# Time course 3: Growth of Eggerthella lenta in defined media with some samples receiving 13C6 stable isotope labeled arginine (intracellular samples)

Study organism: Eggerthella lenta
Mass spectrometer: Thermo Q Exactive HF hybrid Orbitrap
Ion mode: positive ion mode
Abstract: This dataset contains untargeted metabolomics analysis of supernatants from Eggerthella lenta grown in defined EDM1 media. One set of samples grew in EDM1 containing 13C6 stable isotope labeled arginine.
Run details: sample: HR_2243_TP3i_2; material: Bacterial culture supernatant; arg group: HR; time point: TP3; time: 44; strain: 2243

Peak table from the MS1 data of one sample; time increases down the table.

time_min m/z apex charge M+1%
8.47 223.9881 9.3e4 - -
8.47 213.9682 4.9e4 - -
8.48 77.0389 7.4e5 - -
8.48 158.1177 6.3e5 - -
8.48 196.1657 3.4e5 - -
8.48 70.0653 2.5e5 - -
8.48 159.9694 1.2e5 - -
8.48 215.0807 9.3e4 - -
8.48 140.9959 7.8e4 - -
8.48 192.1020 7.3e4 - -
8.48 139.9881 5.8e4 - -
8.48 140.9619 4.7e4 - -
8.48 218.1534 4.4e4 - -
8.49 166.0535 3.6e5 - -
8.49 198.1814 1.8e5 - -
8.49 231.1109 1.5e5 - -
8.49 86.0601 1.4e5 - -
8.49 125.0712 9.5e4 - -
8.49 214.9774 7.2e4 - -
8.49 213.2074 7.1e4 - -
8.49 138.9955 5.2e4 - -
8.50 84.0445 1.7e5 - -
8.51 87.0918 4.7e5 - -
8.51 214.0311 3.3e5 - -
8.51 215.1050 1.1e5 - -
8.51 214.1235 8.6e4 - -
8.51 231.1300 6.6e4 - -
8.51 196.1199 5.9e4 - -
8.51 188.0350 4.9e4 - -
8.51 158.0348 4.5e4 - -
8.53 224.1453 7.0e5 - -
8.53 70.0652 2.6e5 - -
8.53 191.0408 2.2e5 - -
8.53 252.1981 1.1e5 - -
8.53 242.0228 1.0e5 - -
8.53 157.1084 7.4e4 - -
8.53 562.3447 7.2e4 - -
8.53 91.0543 6.9e4 - -
8.53 196.1524 6.6e4 - -
8.53 74.0978 5.8e4 - -
8.53 135.0667 5.6e4 - -
8.53 269.9870 4.6e4 - -
8.53 220.1704 4.5e4 - -
8.54 101.0711 3.6e5 - -
8.54 214.0673 2.0e5 - -
8.54 151.0480 1.1e5 - -
8.54 149.0769 1.0e5 - -
8.54 348.0688 1.0e5 - -
8.54 347.0646 6.7e4 - -
8.54 152.0513 6.6e4 - -
8.54 132.1045 6.2e4 - -
8.54 196.1876 5.5e4 - -
8.55 214.1494 3.1e5 - -
8.55 192.0437 1.4e5 - -
8.55 214.1192 1.2e5 - -
8.55 152.0934 8.8e4 - -
8.55 159.0266 4.8e4 - -
8.55 252.1441 4.8e4 - -
8.55 206.0669 4.3e4 - -
8.56 174.1280 8.4e4 - -
8.56 119.0856 6.8e4 - -
8.56 196.2207 6.5e4 - -
8.56 172.1528 6.1e4 - -
8.57 214.1260 7.9e4 - -
8.57 214.0498 7.3e4 - -
8.57 167.1544 6.7e4 - -
8.57 251.1753 2.6e5 - -
8.57 268.1406 1.4e5 - -
8.57 185.0328 1.2e5 - -
8.57 130.0523 1.2e5 - -
8.57 186.0356 8.7e4 - -
8.57 114.0551 8.5e4 - -
8.57 208.1565 8.2e4 - -
8.57 152.0319 7.5e4 - -
8.57 153.0353 5.5e4 - -
8.57 171.0651 5.1e4 - -
8.59 217.1543 6.9e4 - -
8.59 214.1410 6.6e4 - -
8.59 556.0949 5.6e4 - -
8.59 267.0125 5.3e4 - -
8.59 214.0398 5.0e4 - -
8.59 209.1344 4.9e4 - -
8.59 198.1237 4.6e4 - -
8.60 346.0098 1.5e5 - -
8.60 205.9747 1.5e5 - -
8.60 83.0605 1.3e5 - -
8.60 196.1557 9.2e4 - -
8.60 107.0469 9.0e4 - -
8.60 70.0289 6.6e4 - -
8.61 182.1234 4.8e5 - -
8.61 265.0123 4.3e5 - -
8.61 138.1142 3.4e5 - -
8.61 286.9938 2.2e5 - -
8.61 190.1192 1.6e5 - -
8.61 369.0469 1.6e5 - -
8.61 370.0549 1.6e5 - -
8.61 165.0967 1.6e5 - -
8.61 181.1201 1.5e5 - -
8.61 213.2130 1.5e5 - -
8.61 264.0047 1.3e5 - -
8.61 156.0770 1.1e5 - -
8.61 372.0553 1.0e5 - -
8.61 394.0374 8.0e4 - -
8.61 175.1193 7.5e4 - -
8.61 214.1344 7.3e4 - -
8.61 392.0367 7.0e4 - -
8.61 235.0018 6.4e4 - -
8.61 384.0358 5.8e4 - -
8.61 203.1029 4.9e4 - -
8.61 451.0525 4.9e4 - -
8.61 529.0168 4.6e4 - -
8.61 195.1226 4.4e4 - -
8.62 305.2287 2.8e5 - -
8.62 121.0875 2.5e5 - -
8.62 239.1802 2.2e5 - -
8.62 251.1821 1.5e5 - -
8.62 104.0707 1.3e5 - -
8.62 181.1389 1.3e5 - -
8.62 391.0290 9.8e4 - -
8.62 257.9469 5.3e4 - -
8.62 213.9742 4.9e4 - -
8.63 90.0551 5.0e5 - -
8.63 74.0602 1.7e5 - -
8.63 267.2025 1.0e5 - -
8.63 240.1828 8.2e4 - -
8.63 200.9964 7.7e4 - -
8.63 159.1211 6.6e4 - -
8.63 231.1299 6.1e4 - -
8.63 279.9282 5.8e4 - -
8.64 150.0140 2.6e5 - -
8.64 414.0185 6.4e4 - -
8.64 158.0192 4.5e4 - -
8.64 584.3573 4.5e4 - -
8.66 196.1805 1.8e5 - -
8.66 227.9568 1.2e5 - -
8.66 196.1560 8.8e4 - -
8.66 198.1964 6.9e4 - -
8.66 213.9748 5.0e4 - -
8.66 217.9284 4.5e4 - -
8.67 87.0918 4.2e5 - -
8.67 105.0449 1.8e5 - -
8.67 215.1053 1.1e5 - -
8.67 142.9482 9.0e4 - -
8.67 121.0649 7.0e4 - -
8.67 214.0568 5.3e4 - -
8.68 214.0339 3.2e5 - -
8.68 196.1211 5.7e4 - -
8.68 111.0554 4.5e4 - -
8.68 103.0543 4.3e4 - -
8.69 214.0706 3.6e5 - -
8.69 214.1122 2.0e5 - -
8.69 75.0999 1.3e5 - -
8.69 214.1412 9.0e4 - -
8.70 240.1756 3.9e5 - -
8.70 214.0293 2.6e5 - -
8.70 196.1616 2.3e5 - -
8.70 228.1967 1.5e5 - -
8.70 260.1872 1.3e5 - -
8.70 237.1652 8.4e4 - -
8.70 214.0497 6.9e4 - -
8.70 243.0063 6.8e4 - -
8.71 192.0242 1.8e5 - -
8.71 350.0364 1.6e5 - -
8.71 193.0278 1.2e5 - -
8.71 372.0183 1.1e5 - -
8.71 349.0329 1.1e5 - -
8.71 214.0534 1.0e5 - -
8.71 244.0093 6.8e4 - -
8.71 103.0583 6.4e4 - -
8.71 139.0504 5.3e4 - -
8.71 153.0774 5.3e4 - -
8.71 213.9688 4.5e4 - -
8.71 74.0985 4.4e4 - -
8.72 152.0475 8.3e4 - -
8.72 540.3313 4.3e4 - -
8.73 305.2287 5.6e5 - -
8.73 87.0918 4.6e5 - -
8.73 214.0673 2.7e5 - -
8.73 214.9768 1.5e5 - -
8.73 213.2083 1.4e5 - -
8.73 122.0966 1.4e5 - -
8.73 237.1601 1.3e5 - -
8.73 241.1729 1.0e5 - -
8.73 196.1487 5.2e4 - -
8.74 198.0851 3.1e5 - -
8.74 258.1714 2.0e5 - -
8.74 77.0374 8.5e4 - -
8.74 78.0422 6.2e4 - -
8.74 100.0775 4.6e4 - -
8.75 417.1589 1.5e5 - -
8.75 89.0598 6.4e4 - -
8.76 181.4314 1.2e5 - -
8.76 182.8186 1.2e5 - -
8.77 200.0744 7.9e4 - -
8.77 106.0925 6.6e4 - -
8.77 358.2226 6.9e5 - -
8.77 135.1144 6.8e5 - -
8.77 361.2325 5.3e5 - -
8.77 113.0710 4.1e5 - -
8.77 90.0736 3.1e5 - -
